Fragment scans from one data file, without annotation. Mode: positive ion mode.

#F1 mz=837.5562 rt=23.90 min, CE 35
MAJOR (> 50 %) | 291.2303 335.2567
MODERATE (15–50 %) | 793.5303 778.6055 711.4150 749.5041 353.2154 309.1892 397.2417 247.2042

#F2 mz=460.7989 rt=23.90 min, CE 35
MAJOR (> 50 %) | 389.2151
MODERATE (15–50 %) | 452.2857 389.7169
MINOR (≤ 15 %) | 443.3250 438.2552 390.2184 452.7874 438.7565 337.1615 254.1414

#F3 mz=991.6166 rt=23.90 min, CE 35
MAJOR (> 50 %) | 991.6165
MINOR (≤ 15 %) | 905.5070

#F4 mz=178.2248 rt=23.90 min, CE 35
MAJOR (> 50 %) | 155.9747
MINOR (≤ 15 %) | 161.1324 137.9641 121.1011 137.0821 119.0854 150.0913 161.0960 135.1167 95.0854

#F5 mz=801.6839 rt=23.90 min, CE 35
MAJOR (> 50 %) | 783.6729 743.5013
MODERATE (15–50 %) | 677.5458 502.3277 504.3429
MINOR (≤ 15 %) | 784.6761 755.4762 783.5742 519.2618 742.4501

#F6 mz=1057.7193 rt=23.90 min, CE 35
MAJOR (> 50 %) | 548.3707 510.3548
MODERATE (15–50 %) | 530.3601 549.3740
MINOR (≤ 15 %) | 492.3447 651.4704 511.3585 613.4545 562.3865 524.3705

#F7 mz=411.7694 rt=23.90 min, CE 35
MAJOR (> 50 %) | 319.1942 337.2047
MODERATE (15–50 %) | 320.1976 338.2081
MINOR (≤ 15 %) | 360.2207 339.2208 321.2106 345.2101 184.0733 361.2240

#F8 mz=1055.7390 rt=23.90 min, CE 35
MAJOR (> 50 %) | 508.3760
MODERATE (15–50 %) | 548.3710
MINOR (≤ 15 %) | 509.3786 549.3740 530.3604 611.4753 651.4712 562.3863 522.3908 506.3606

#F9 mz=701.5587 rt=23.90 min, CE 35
MAJOR (> 50 %) | 683.5489 364.2602
MODERATE (15–50 %) | 227.1993 685.4728 337.2723 365.2633 684.5527
MINOR (≤ 15 %) | 338.2765 642.3436 503.3055

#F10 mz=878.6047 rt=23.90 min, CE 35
MAJOR (> 50 %) | 861.5781
MODERATE (15–50 %) | 860.4168 862.5812
MINOR (≤ 15 %) | 359.2790 429.0937 861.4195 271.2266 430.0977 842.4053 817.5520

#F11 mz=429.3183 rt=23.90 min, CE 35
MAJOR (> 50 %) | 429.3183
MODERATE (15–50 %) | 261.1304
MINOR (≤ 15 %) | 165.0904 359.0281 411.3250 401.3410 205.1217 360.0285 271.1533 163.1110

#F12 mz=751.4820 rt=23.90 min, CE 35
MAJOR (> 50 %) | 751.4819
MINOR (≤ 15 %) | 551.3040 626.5206 627.5292 390.2771 611.5395

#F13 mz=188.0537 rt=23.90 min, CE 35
MAJOR (> 50 %) | 147.9312
MODERATE (15–50 %) | 142.9912 93.0573
MINOR (≤ 15 %) | 145.9545 106.0652 145.1014 170.0435 144.9887 163.9649 106.9046

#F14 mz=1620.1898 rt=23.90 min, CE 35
MAJOR (> 50 %) | 834.6000 786.6007
MODERATE (15–50 %) | 758.5699 808.5845 862.6275
MINOR (≤ 15 %) | 759.5734 836.6138 812.6149 784.5841 785.5870

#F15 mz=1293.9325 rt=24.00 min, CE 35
MAJOR (> 50 %) | 758.5697
MODERATE (15–50 %) | 536.3708 759.5728
MINOR (≤ 15 %) | 861.6691 862.6724 518.3605 772.5851 537.3743 550.3867 1234.8639

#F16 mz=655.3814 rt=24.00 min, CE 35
MAJOR (> 50 %) | 611.3456 569.2719
MODERATE (15–50 %) | 277.0948 233.0684 655.3866
MINOR (≤ 15 %) | 529.3726 637.3913 391.1715 184.0721 531.3648

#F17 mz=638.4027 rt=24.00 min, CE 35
MAJOR (> 50 %) | 184.0732
MINOR (≤ 15 %) | 553.2981 513.2665 375.1987 185.0767 620.4377 287.1463 514.4583 271.1511

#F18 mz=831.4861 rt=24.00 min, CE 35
MAJOR (> 50 %) | 831.4860
MINOR (≤ 15 %) | 745.3768 787.4514 773.5054 771.4848 567.2762 771.4913 772.4877 277.0947 611.3464

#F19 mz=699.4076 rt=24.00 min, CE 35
MAJOR (> 50 %) | 699.4073
MODERATE (15–50 %) | 655.3720 613.2981
MINOR (≤ 15 %) | 277.0942 611.3454 479.2659 233.0679 681.4178 435.1966 518.4911

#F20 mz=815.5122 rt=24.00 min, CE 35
MAJOR (> 50 %) | 815.5121
MINOR (≤ 15 %) | 729.4027 551.3032 463.2508 689.3712 567.2984 375.1986 743.4177 595.3293 523.2720

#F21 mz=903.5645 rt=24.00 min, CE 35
MAJOR (> 50 %) | 903.5645
MINOR (≤ 15 %) | 817.4548 639.3552 551.3028 655.3500 831.4715 463.2504

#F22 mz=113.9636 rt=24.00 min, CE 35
MAJOR (> 50 %) | 113.9638
MINOR (≤ 15 %) | 86.0713 68.0495 72.9370 72.0807 96.0806 86.0600

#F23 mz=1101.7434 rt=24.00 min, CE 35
MAJOR (> 50 %) | 508.3760 594.3767
MODERATE (15–50 %) | 595.3800
MINOR (≤ 15 %) | 509.3792 697.4765 507.3638 506.3606 596.3836 532.3372 608.3925

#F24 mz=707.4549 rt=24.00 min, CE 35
MAJOR (> 50 %) | 707.4561
MINOR (≤ 15 %) | 507.2777 648.4943 619.4024

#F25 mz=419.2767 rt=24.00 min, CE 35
MAJOR (> 50 %) | 375.1984 293.1352
MODERATE (15–50 %) | 419.2766 171.0617
MINOR (≤ 15 %) | 155.0667 401.3047 331.1721 333.1672 243.1195 334.1735

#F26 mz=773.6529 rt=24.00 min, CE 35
MAJOR (> 50 %) | 755.6433 649.5148
MODERATE (15–50 %) | 756.6457 650.5190 687.3836 730.4870
MINOR (≤ 15 %) | 756.5525 714.5085 414.2762 390.2771

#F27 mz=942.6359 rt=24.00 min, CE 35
MAJOR (> 50 %) | 925.6098
MODERATE (15–50 %) | 926.6128 759.5730 758.5697 291.2319
MINOR (≤ 15 %) | 335.2580 799.4679 353.2162 760.5764 792.6553

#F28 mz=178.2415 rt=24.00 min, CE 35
MAJOR (> 50 %) | 137.9641 155.9748 161.1325
MODERATE (15–50 %) | 137.0822 121.1012 161.0958 133.1009 150.0913
MINOR (≤ 15 %) | 160.0754 151.0865

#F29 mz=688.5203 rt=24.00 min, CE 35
MAJOR (> 50 %) | 503.3060
MINOR (≤ 15 %) | 676.3496 504.3093 629.3469 671.4946 641.4471 459.2798 415.2541 642.4501 227.2003

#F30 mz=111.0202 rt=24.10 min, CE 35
MAJOR (> 50 %) | 111.0202
MODERATE (15–50 %) | 100.0108 88.0042
MINOR (≤ 15 %) | 97.0095 78.9989 83.0490 69.0697 82.0650 99.0135 87.0039

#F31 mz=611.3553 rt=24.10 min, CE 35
MAJOR (> 50 %) | 567.3197
MODERATE (15–50 %) | 277.0956 233.0694 525.2462 321.1216 523.2923 568.3236 184.0729
MINOR (≤ 15 %) | 593.3663 487.3386

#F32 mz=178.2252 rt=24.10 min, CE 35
MAJOR (> 50 %) | 155.9746 137.9640
MINOR (≤ 15 %) | 137.0820 161.1324 89.0595 121.1010 119.0853 135.0803 155.0000 161.0960

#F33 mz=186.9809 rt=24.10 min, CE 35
MAJOR (> 50 %) | 142.9910 145.9543
MODERATE (15–50 %) | 163.9649 119.9751
MINOR (≤ 15 %) | 86.0964 144.9566 106.0651 186.9808 162.9669 145.1011

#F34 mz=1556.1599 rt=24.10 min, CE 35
MAJOR (> 50 %) | 798.6006 758.5695 799.6045 759.5727
MODERATE (15–50 %) | 772.5849 784.5845 785.5881 773.5880
MINOR (≤ 15 %) | 760.5752 813.6208

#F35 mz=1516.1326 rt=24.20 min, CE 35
MAJOR (> 50 %) | 758.5696
MODERATE (15–50 %) | 759.5726
MINOR (≤ 15 %) | 772.5842 941.6339 1516.1321

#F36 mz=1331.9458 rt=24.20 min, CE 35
MAJOR (> 50 %) | 808.5831
MODERATE (15–50 %) | 809.5869 807.5717 524.3713
MINOR (≤ 15 %) | 546.3534 806.5684 547.3564 1173.8022 525.3744 624.5044

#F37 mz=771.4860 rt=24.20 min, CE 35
MAJOR (> 50 %) | 771.4859
MINOR (≤ 15 %) | 685.3761 507.2767 647.5000 645.3453 419.2242 523.2718 699.3918 331.1718 551.3027

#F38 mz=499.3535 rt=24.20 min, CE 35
MAJOR (> 50 %) | 227.2005
MINOR (≤ 15 %) | 228.2036 480.3333

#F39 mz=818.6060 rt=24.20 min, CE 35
MAJOR (> 50 %) | 759.5333
MODERATE (15–50 %) | 799.5673 508.3759 784.5833 780.5533 704.4517 493.4812 760.5373 635.5389 801.5838

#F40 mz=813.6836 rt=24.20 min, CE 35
MAJOR (> 50 %) | 502.3287 795.6723
MODERATE (15–50 %) | 506.3598 796.6744 796.5416 603.5338 503.3324
MINOR (≤ 15 %) | 754.5305 507.3636 753.5221

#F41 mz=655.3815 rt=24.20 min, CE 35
MAJOR (> 50 %) | 529.3720 655.3815 637.3916 597.3152
MODERATE (15–50 %) | 611.3451 523.2931 531.3630 596.3852 569.2719 554.3015

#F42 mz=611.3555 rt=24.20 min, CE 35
MAJOR (> 50 %) | 487.3393 592.4612
MODERATE (15–50 %) | 184.0734 525.2470 567.3207 593.4609 488.3423 593.3677
MINOR (≤ 15 %) | 552.3594 307.2994

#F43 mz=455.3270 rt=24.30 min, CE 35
MAJOR (> 50 %) | 227.2006
MINOR (≤ 15 %) | 228.2040 437.3433 341.3044 184.0734 315.1801 329.1598

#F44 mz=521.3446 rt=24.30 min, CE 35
MAJOR (> 50 %) | 521.3442
MODERATE (15–50 %) | 381.1879
MINOR (≤ 15 %) | 243.1199 421.2192 171.0624 184.0729 502.3285 287.1461 259.1148 155.0675

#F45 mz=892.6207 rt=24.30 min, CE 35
MAJOR (> 50 %) | 359.2792 271.2268
MODERATE (15–50 %) | 315.2530 875.5959 876.5973 833.4574
MINOR (≤ 15 %) | 360.2826 693.4241 403.3053 272.2299

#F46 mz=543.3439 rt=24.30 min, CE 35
MAJOR (> 50 %) | 513.8072
MODERATE (15–50 %) | 514.3089 506.3598 403.2319 504.8018
MINOR (≤ 15 %) | 507.3634 505.3037 506.2945 514.8101 341.3043

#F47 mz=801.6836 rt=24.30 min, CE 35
MAJOR (> 50 %) | 783.6732
MODERATE (15–50 %) | 743.5037 502.3280 742.4485 784.6761 783.5742
MINOR (≤ 15 %) | 618.4556 283.2613 504.3429 503.3312

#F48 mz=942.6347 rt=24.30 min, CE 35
MAJOR (> 50 %) | 925.6084
MODERATE (15–50 %) | 926.6126 291.2297
MINOR (≤ 15 %) | 335.2560 799.4684 353.2151 881.5808 397.2406 309.1888 441.2675

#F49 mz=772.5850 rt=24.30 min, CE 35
MAJOR (> 50 %) | 649.5163 648.5045
MODERATE (15–50 %) | 510.3551 390.2769 502.3296 686.3800 383.2576
MINOR (≤ 15 %) | 647.5005 754.4605 492.3445

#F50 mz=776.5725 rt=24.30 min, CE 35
MAJOR (> 50 %) | 759.5454
MODERATE (15–50 %) | 760.5487 591.3579
MINOR (≤ 15 %) | 301.2734 257.2472 309.1904 353.2164 715.5193 265.1641 397.2428

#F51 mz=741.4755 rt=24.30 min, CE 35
MAJOR (> 50 %) | 741.4754
MINOR (≤ 15 %) | 641.3498 463.2505 601.3184 599.5027 600.5054 375.1980 479.2455 287.1454 507.2769

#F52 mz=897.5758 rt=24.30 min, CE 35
MAJOR (> 50 %) | 897.5762
MINOR (≤ 15 %) | 697.3979

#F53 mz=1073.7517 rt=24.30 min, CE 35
MAJOR (> 50 %) | 524.3705 550.3863
MODERATE (15–50 %) | 506.3600
MINOR (≤ 15 %) | 551.3897 525.3740 532.3756 653.4859 538.3863 548.3587 1047.7343

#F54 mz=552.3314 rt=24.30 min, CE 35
MAJOR (> 50 %) | 524.3708 506.3603
MODERATE (15–50 %) | 525.3740 507.3639
MINOR (≤ 15 %) | 543.3254 184.0731 524.2684 282.0025 240.0995 543.8260

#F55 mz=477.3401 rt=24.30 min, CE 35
MAJOR (> 50 %) | 227.2005
MODERATE (15–50 %) | 419.2529
MINOR (≤ 15 %) | 228.2037 351.1412 420.2802 419.2772 459.3813 459.3089 377.7433 391.1723

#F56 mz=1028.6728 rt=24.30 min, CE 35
MAJOR (> 50 %) | 546.3508 547.3545
MODERATE (15–50 %) | 291.2282 1011.6433 335.2549
MINOR (≤ 15 %) | 488.2796 487.2758 925.6090 317.2442

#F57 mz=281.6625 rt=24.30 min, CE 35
MAJOR (> 50 %) | 134.0960
MODERATE (15–50 %) | 211.1352 259.0113
MINOR (≤ 15 %) | 210.1275 240.0990 222.9538 170.0959 263.2366 184.0729 265.1643

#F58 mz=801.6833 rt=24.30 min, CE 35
MAJOR (> 50 %) | 502.3288 783.6733
MODERATE (15–50 %) | 742.4471 506.3598 503.3322 478.3289 783.5714 618.4559 784.6761 504.3403

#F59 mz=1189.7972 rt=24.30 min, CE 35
MAJOR (> 50 %) | 666.4340 524.3709
MODERATE (15–50 %) | 667.4369
MINOR (≤ 15 %) | 506.3602 525.3740 769.5336 680.4494 538.3867 770.5368

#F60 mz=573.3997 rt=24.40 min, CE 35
MAJOR (> 50 %) | 447.2587 291.2319 529.3734 557.4558 556.3775 448.2623
MODERATE (15–50 %) | 556.5455 292.2353 335.2580 555.4403

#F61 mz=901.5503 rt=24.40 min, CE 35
MAJOR (> 50 %) | 901.5491
MINOR (≤ 15 %) | 815.4398 841.5275 883.5892 637.3405

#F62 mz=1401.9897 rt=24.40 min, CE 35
MAJOR (> 50 %) | 766.5746 636.4235
MODERATE (15–50 %) | 767.5779 637.4269
MINOR (≤ 15 %) | 780.5925 650.4393 806.5670 1342.9199 784.5864 819.4883

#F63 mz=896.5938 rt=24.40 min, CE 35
MAJOR (> 50 %) | 291.2293
MODERATE (15–50 %) | 335.2558 896.6006 879.5668 837.5719
MINOR (≤ 15 %) | 317.2451 793.5308 289.2496 299.1830 343.2091

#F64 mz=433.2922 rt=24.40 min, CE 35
MAJOR (> 50 %) | 293.1353
MODERATE (15–50 %) | 433.2920
MINOR (≤ 15 %) | 171.0620 333.1668 155.0670 415.2533 415.3201 416.2562 294.1387 415.3562

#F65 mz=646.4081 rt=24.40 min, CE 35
MAJOR (> 50 %) | 184.0734
MODERATE (15–50 %) | 460.2833
MINOR (≤ 15 %) | 523.3756 470.3330 459.2802 469.3294 586.3199 496.3401 628.4718 461.2860

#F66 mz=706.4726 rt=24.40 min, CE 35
MAJOR (> 50 %) | 661.4510 291.2300
MODERATE (15–50 %) | 535.3099 335.2563 247.2036 662.4547
MINOR (≤ 15 %) | 292.2334 617.4248 317.2457 235.1307

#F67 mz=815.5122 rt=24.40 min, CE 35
MAJOR (> 50 %) | 815.5117
MINOR (≤ 15 %) | 729.4024 755.4970 756.5006 551.3037 463.2504 689.3712 757.5169 567.2979 375.1988

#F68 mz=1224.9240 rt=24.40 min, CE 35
MAJOR (> 50 %) | 701.5595
MODERATE (15–50 %) | 524.3711 707.4373 702.5630
MINOR (≤ 15 %) | 506.3602 804.6588 708.4412 525.3749 683.5493 538.3871

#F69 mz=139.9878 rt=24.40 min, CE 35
MAJOR (> 50 %) | 116.9719 139.9879
MINOR (≤ 15 %) | 113.9637 122.0713 98.9614 131.9742

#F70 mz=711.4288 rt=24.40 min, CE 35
MAJOR (> 50 %) | 711.4284
MODERATE (15–50 %) | 625.3190
MINOR (≤ 15 %) | 665.4226 585.2875 447.2197 271.1508 623.3760 359.1670 463.2145 491.2464

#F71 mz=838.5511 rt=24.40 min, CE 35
MAJOR (> 50 %) | 778.6039
MODERATE (15–50 %) | 779.6093
MINOR (≤ 15 %) | 291.2292 793.5293 654.6091 655.6154 777.5956 335.2554 794.5332 247.2028

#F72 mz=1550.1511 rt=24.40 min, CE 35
MAJOR (> 50 %) | 784.5852 766.5748
MODERATE (15–50 %) | 785.5878 767.5778
MINOR (≤ 15 %) | 1550.1531 798.6001 780.5905 967.6513 949.6407 799.6056

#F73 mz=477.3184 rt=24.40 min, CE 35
MAJOR (> 50 %) | 337.1617
MODERATE (15–50 %) | 477.3184 377.1932
MINOR (≤ 15 %) | 199.0938 215.0886 243.1200 391.2087 378.2000 171.0625

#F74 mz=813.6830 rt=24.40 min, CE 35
MAJOR (> 50 %) | 795.6725 755.4966
MODERATE (15–50 %) | 796.6747 796.5389
MINOR (≤ 15 %) | 727.3845 753.5317 689.5863 631.5021 502.3287 795.5431

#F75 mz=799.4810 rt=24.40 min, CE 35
MAJOR (> 50 %) | 799.4807
MINOR (≤ 15 %) | 713.3714 753.4761 675.5313 535.2715 502.3293 500.3128 741.4792 447.2202

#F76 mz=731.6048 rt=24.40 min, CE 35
MAJOR (> 50 %) | 547.3306
MODERATE (15–50 %) | 607.4976 713.5953 606.4919
MINOR (≤ 15 %) | 392.2901 715.5173 714.6026 393.2937 503.3034 608.5027

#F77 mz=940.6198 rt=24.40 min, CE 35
MAJOR (> 50 %) | 291.2287 940.6244
MODERATE (15–50 %) | 335.2550 923.5933 837.5571 317.2446
MINOR (≤ 15 %) | 546.3520 289.2497 299.1823 893.6123

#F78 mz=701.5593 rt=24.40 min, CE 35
MAJOR (> 50 %) | 683.5545
MODERATE (15–50 %) | 643.3581 642.3440 684.5569
MINOR (≤ 15 %) | 364.2608 641.4715 519.3654 685.5095 642.4724 337.2735

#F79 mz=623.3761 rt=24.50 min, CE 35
MAJOR (> 50 %) | 623.3756
MODERATE (15–50 %) | 537.2663 577.3704
MINOR (≤ 15 %) | 497.2349 359.1665 271.1503 271.1141 499.3383 535.3232 605.4167

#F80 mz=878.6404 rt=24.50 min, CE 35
MAJOR (> 50 %) | 679.4095
MINOR (≤ 15 %) | 680.4130 635.3835 591.3569 353.2149 810.5883 309.1886 397.2412 441.2676 485.2942

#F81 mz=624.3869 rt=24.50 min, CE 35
MAJOR (> 50 %) | 184.0729 624.3790
MINOR (≤ 15 %) | 339.2890 537.2663 578.3729 538.2701 497.2347 341.3043 577.3698 498.2384

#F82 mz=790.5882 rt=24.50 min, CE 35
MAJOR (> 50 %) | 591.3575
MINOR (≤ 15 %) | 592.3608 547.3311 503.3042 309.1892 353.2156 730.4851 397.2423 265.1631 731.4897

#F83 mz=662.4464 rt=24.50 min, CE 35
MAJOR (> 50 %) | 617.4250 291.2304
MODERATE (15–50 %) | 491.2839 335.2566 247.2041
MINOR (≤ 15 %) | 618.4282 573.3987 292.2339 535.3099 317.2460

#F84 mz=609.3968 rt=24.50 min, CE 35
MAJOR (> 50 %) | 609.3969
MINOR (≤ 15 %) | 509.2714 469.2401 331.1720 243.1195 184.0724 375.1982 355.0693 347.1667 271.1508

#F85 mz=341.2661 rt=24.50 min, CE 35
MAJOR (> 50 %) | 341.2660
MODERATE (15–50 %) | 285.2781 324.9860 184.0729 267.2678 109.1007 323.2365
MINOR (≤ 15 %) | 323.1694 123.1162 133.0854

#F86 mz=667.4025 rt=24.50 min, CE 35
MAJOR (> 50 %) | 667.4021
MODERATE (15–50 %) | 581.2929
MINOR (≤ 15 %) | 621.3969 541.2614 403.1934 271.1511 542.4902 579.3505 419.1877 315.1410

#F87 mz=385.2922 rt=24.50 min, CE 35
MAJOR (> 50 %) | 385.2920
MINOR (≤ 15 %) | 367.3356 367.3010 227.1273 184.0728 217.1041 367.2626

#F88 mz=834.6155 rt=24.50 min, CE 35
MAJOR (> 50 %) | 635.3831
MODERATE (15–50 %) | 775.5213
MINOR (≤ 15 %) | 636.3863 651.5303 774.5766 591.3569 547.3307 775.5825 776.5250 353.2144

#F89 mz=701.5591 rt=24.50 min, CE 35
MAJOR (> 50 %) | 503.3057 683.5487
MODERATE (15–50 %) | 642.3405 643.3580 685.5118 364.2613 684.5498 641.4698
MINOR (≤ 15 %) | 577.4237 529.3738

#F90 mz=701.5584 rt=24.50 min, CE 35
MAJOR (> 50 %) | 364.2606 683.5495 503.3053
MODERATE (15–50 %) | 643.3569 365.2640 337.2731 227.2002 338.2766 529.3727 641.4690

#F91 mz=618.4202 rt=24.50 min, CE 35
MAJOR (> 50 %) | 573.3990 447.2579
MODERATE (15–50 %) | 291.2305 335.2568
MINOR (≤ 15 %) | 574.4025 491.2844 247.2042 529.3730 292.2339 492.2875

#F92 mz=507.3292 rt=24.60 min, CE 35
MAJOR (> 50 %) | 507.3292 490.3286
MODERATE (15–50 %) | 367.3206 381.1884 421.2196
MINOR (≤ 15 %) | 489.3572 447.2872 243.1202 240.0996 382.1920

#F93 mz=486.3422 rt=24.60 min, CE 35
MAJOR (> 50 %) | 359.2058 315.1796 441.3206
MODERATE (15–50 %) | 360.2092 291.2313
MINOR (≤ 15 %) | 442.3238 165.0901 316.1829 292.2346 335.2576

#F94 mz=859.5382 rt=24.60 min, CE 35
MAJOR (> 50 %) | 859.5378
MINOR (≤ 15 %) | 773.4283 595.3285 799.5219 800.5257 507.2758 611.3240

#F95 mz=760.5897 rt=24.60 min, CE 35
MAJOR (> 50 %) | 617.4248
MODERATE (15–50 %) | 743.5658 618.4281
MINOR (≤ 15 %) | 491.2838 744.5690 291.2301 417.3714 335.2565 573.3984 529.3723

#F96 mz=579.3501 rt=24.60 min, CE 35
MAJOR (> 50 %) | 579.3496
MODERATE (15–50 %) | 493.2401 453.2088 533.3442
MINOR (≤ 15 %) | 315.1407 271.1507 227.0880 315.1761 359.1670 331.1356

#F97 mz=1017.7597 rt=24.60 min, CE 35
MAJOR (> 50 %) | 510.3911 508.3760
MINOR (≤ 15 %) | 511.3944 509.3794 613.4913 611.4754 522.3915 524.4073

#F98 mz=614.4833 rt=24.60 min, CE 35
MAJOR (> 50 %) | 415.2531
MODERATE (15–50 %) | 490.3578
MINOR (≤ 15 %) | 416.2563 597.4569 489.3546 371.2270 327.2006 491.3610 227.1998 309.1901

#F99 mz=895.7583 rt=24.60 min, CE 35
MAJOR (> 50 %) | 836.4743 837.4860 878.5507
MODERATE (15–50 %) | 579.4976 597.5081 713.4956 876.6847 712.4867
MINOR (≤ 15 %) | 877.6749 299.2579

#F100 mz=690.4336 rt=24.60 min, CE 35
MAJOR (> 50 %) | 566.4903 631.3211 630.3244
MODERATE (15–50 %) | 631.3625 672.4219 567.4933 496.3392 507.3662
MINOR (≤ 15 %) | 613.3474 632.3222

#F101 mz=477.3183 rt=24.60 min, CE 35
MAJOR (> 50 %) | 337.1615
MODERATE (15–50 %) | 477.3189 377.1930 199.0933
MINOR (≤ 15 %) | 419.2541 215.0882 243.1196 338.1649 459.2782 433.2554

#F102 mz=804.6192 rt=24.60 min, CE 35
MAJOR (> 50 %) | 661.4508
MODERATE (15–50 %) | 787.5921
MINOR (≤ 15 %) | 417.3708 662.4546 535.3097 291.2296 663.4366 788.5955 506.3589 502.3271

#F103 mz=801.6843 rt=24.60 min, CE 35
MAJOR (> 50 %) | 783.6736 742.4503
MODERATE (15–50 %) | 618.4570 784.6767 743.4624
MINOR (≤ 15 %) | 619.4667 783.5741 784.5850 677.5477 724.5991

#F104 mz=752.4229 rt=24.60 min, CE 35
MAJOR (> 50 %) | 627.5330 611.5397 694.5145
MODERATE (15–50 %) | 628.5380 390.2767 693.3734 392.2926 735.4898 391.2798
MINOR (≤ 15 %) | 734.4554

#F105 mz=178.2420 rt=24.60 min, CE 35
MAJOR (> 50 %) | 137.0822
MINOR (≤ 15 %) | 155.9748 136.0870 161.0823 137.9640 161.1324 137.1074 138.0661 151.0978 138.1026

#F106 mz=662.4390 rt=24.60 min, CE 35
MAJOR (> 50 %) | 607.3909 551.3285
MINOR (≤ 15 %) | 495.2659 617.4271 645.4583

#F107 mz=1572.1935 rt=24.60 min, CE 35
MAJOR (> 50 %) | 786.6003
MODERATE (15–50 %) | 787.6039
MINOR (≤ 15 %) | 800.6164 785.5883 969.6669 1048.7382 788.6081 1513.1160 801.6205 1047.7355

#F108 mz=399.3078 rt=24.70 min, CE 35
MAJOR (> 50 %) | 399.3077
MINOR (≤ 15 %) | 272.1568 271.1534 217.1040 383.2789 273.1590 184.0725 381.3156 255.1221 299.1613

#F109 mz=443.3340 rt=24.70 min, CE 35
MAJOR (> 50 %) | 443.3339
MINOR (≤ 15 %) | 316.1831 261.1302 427.3050 315.1797 271.1535 317.1854 397.2945 272.1569 398.2977

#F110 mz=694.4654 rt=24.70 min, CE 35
MAJOR (> 50 %) | 570.5219
MODERATE (15–50 %) | 571.5248
MINOR (≤ 15 %) | 676.4559

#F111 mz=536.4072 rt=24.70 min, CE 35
MAJOR (> 50 %) | 425.2137 410.1858 184.0721 409.1826 518.3954 490.3219 287.1453 465.2452 299.0607
MODERATE (15–50 %) | 271.1504

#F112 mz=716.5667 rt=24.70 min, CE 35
MAJOR (> 50 %) | 573.3984
MODERATE (15–50 %) | 699.5394 447.2573
MINOR (≤ 15 %) | 574.4017 291.2300 700.5427 417.3710 503.3046 335.2562 529.3722

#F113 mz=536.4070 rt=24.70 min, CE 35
MAJOR (> 50 %) | 299.0613 503.1070
MODERATE (15–50 %) | 519.1378 184.0731 518.3934 504.1072 425.2141 520.1389 519.4028 517.3881

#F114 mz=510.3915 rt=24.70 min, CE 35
MAJOR (> 50 %) | 283.1749 465.3782
MODERATE (15–50 %) | 327.2011 184.0733 492.3440
MINOR (≤ 15 %) | 466.3821 328.2046 492.3784 177.1119 284.1784

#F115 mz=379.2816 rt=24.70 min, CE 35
MAJOR (> 50 %) | 338.3050 322.2739
MODERATE (15–50 %) | 263.2366 361.2702 287.2365 321.2779 321.2399 253.1410 280.2991 280.2634

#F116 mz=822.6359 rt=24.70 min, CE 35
MAJOR (> 50 %) | 763.4667
MODERATE (15–50 %) | 764.4705
MINOR (≤ 15 %) | 639.4743 764.5906 804.5570 640.4784 762.5791 763.5793

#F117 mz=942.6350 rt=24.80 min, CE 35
MAJOR (> 50 %) | 925.6083
MODERATE (15–50 %) | 926.6113 291.2303
MINOR (≤ 15 %) | 335.2564 799.4673 881.5845 353.2149 309.1886 463.2506 529.3204

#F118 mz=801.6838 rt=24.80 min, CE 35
MAJOR (> 50 %) | 783.6727
MODERATE (15–50 %) | 742.4482 784.5830 283.2612 502.3275 784.6756
MINOR (≤ 15 %) | 677.5450 618.4563 478.3272 619.4660
